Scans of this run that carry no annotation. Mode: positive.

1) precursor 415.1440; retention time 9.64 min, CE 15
S [30-100%]: [204.0994	362.4327	356.0749	202.2447	129.0688	162.0905	86.8769	336.1306	133.0606	356.9298	243.9753	323.1009	398.1234	358.1440	80.0197	268.1705	136.0707	220.1057	198.1428	205.1012	231.1281	281.2261	288.0959	334.0630	222.1328	189.1056	357.2436	362.7361]

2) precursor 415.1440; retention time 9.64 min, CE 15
S [30-100%]: [287.1678	286.1080	347.7345	331.7860	133.1010	400.7772	204.0952	169.0604	233.0936	292.0590	204.0611	226.2595	382.9000	152.0548	162.1039	253.1229	205.8037	143.0740	190.1190	251.1112	132.0105	199.1036	128.0610	132.0898	185.0667	354.2068	339.1031	182.0812]

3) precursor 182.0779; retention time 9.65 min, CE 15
S [30-100%]: [72.9201	146.8571	166.9179	122.0201	166.0669	176.1138	158.9603	153.0627	178.8428	168.0443	168.0527	166.1176	82.0659	152.1803	164.9960	93.0562	113.0770	96.0015	93.0255	124.0936	151.9697	104.9801	122.0617	133.0174	115.1489	167.1354]
M [5-30%]: [127.1590	164.0484]

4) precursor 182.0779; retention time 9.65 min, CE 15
S [30-100%]: [138.9847	128.0677	138.9508	138.1039	106.0634	155.0571	119.0115	150.0337	99.0676	154.0844	155.0844]
M [5-30%]: [93.0559	121.0637	172.1208]

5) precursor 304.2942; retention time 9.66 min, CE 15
S [30-100%]: [304.2943	212.2345]
M [5-30%]: [91.0524	212.2298	213.2406]
W [0-5%]: [147.0809	92.0575	58.0649	267.9358	197.9276	216.0354	180.1361	216.0958	264.1428	167.0819	267.0125	197.0737	143.0842	287.1011	290.1533	192.0957	291.8819	173.0534]

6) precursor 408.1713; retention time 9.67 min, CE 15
S [30-100%]: [135.0779	253.1158	163.0711	180.1019	67.0534	180.0967	208.0967	93.0692	57.0583	208.0864	164.0735]
M [5-30%]: [225.1179	209.0940	253.1101	226.1023	211.0030	194.0822	92.9850	181.1029	152.1066	153.0686	328.1102	328.2327	297.1526	377.9436	52.9787	155.1034	188.0363]

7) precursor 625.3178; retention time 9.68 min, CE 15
S [30-100%]: [557.2162	556.2278	608.2900	591.2623	529.2144	512.1899	557.1987	427.1573]
M [5-30%]: [526.8884	590.0264	558.2155	576.8299	575.2455	541.3004	449.1730	552.1729	574.2451	490.2090	368.9753	420.6997	529.2231	484.1983	483.4866	540.1866	158.1082	575.2112	625.3106	163.9559]

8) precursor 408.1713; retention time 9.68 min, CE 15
S [30-100%]: [180.0984	135.0777	253.1139	208.0911	207.1095	93.0689	162.0883	356.1049	191.0866	91.0535	77.0390]
M [5-30%]: [145.0622	225.1190	67.0514	186.0180	190.0850	164.0749	368.3352	226.0492	109.0279	123.0786	181.1034	109.0613	66.0328	119.0843	137.0945	95.0487	163.0774]

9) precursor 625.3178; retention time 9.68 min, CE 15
S [30-100%]: [557.2178	570.8912	591.2692	217.1201	484.1985	352.6983	575.2263	574.2473	152.1047	608.2982	539.2052	609.2884	412.0656	573.2523	229.0811	558.2198	399.0950	511.2016	466.1901	538.2177	535.4189	568.2178	608.2863	189.1590	512.2087	227.1448	511.1783	458.1588]

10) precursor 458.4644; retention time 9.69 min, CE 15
S [30-100%]: [458.4615	366.4011	367.4008]
M [5-30%]: [367.4097	212.2336	223.9390	366.4080	290.0984	443.3482	413.1667	308.0722	227.1129	301.1456	107.0380	354.1644	436.7612	257.0813	326.8202	334.1237	207.9472	186.0966	257.7848	109.0597	407.1557	256.0817	281.2817	366.6794	352.1467]

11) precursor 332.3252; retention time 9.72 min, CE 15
S [30-100%]: [332.3255	240.2644]
M [5-30%]: [91.0533	241.2669]
W [0-5%]: [242.2739	92.0563	202.8936	238.0835	316.8640	96.0432]

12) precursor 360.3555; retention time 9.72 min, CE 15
S [30-100%]: [360.3551	268.2935]
M [5-30%]: [91.0531]
W [0-5%]: [172.0562	269.2956	94.0609	142.0625	121.0617	229.0975	269.3043	105.0695	106.9459	179.0840	327.9590	107.0833	177.1044	224.0855	135.0783	168.0953	135.0857	153.0550	146.8549	181.9891	196.1298	122.0955	163.0743	226.1063	301.0843]

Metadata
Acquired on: Waters SYNAPT G2-S
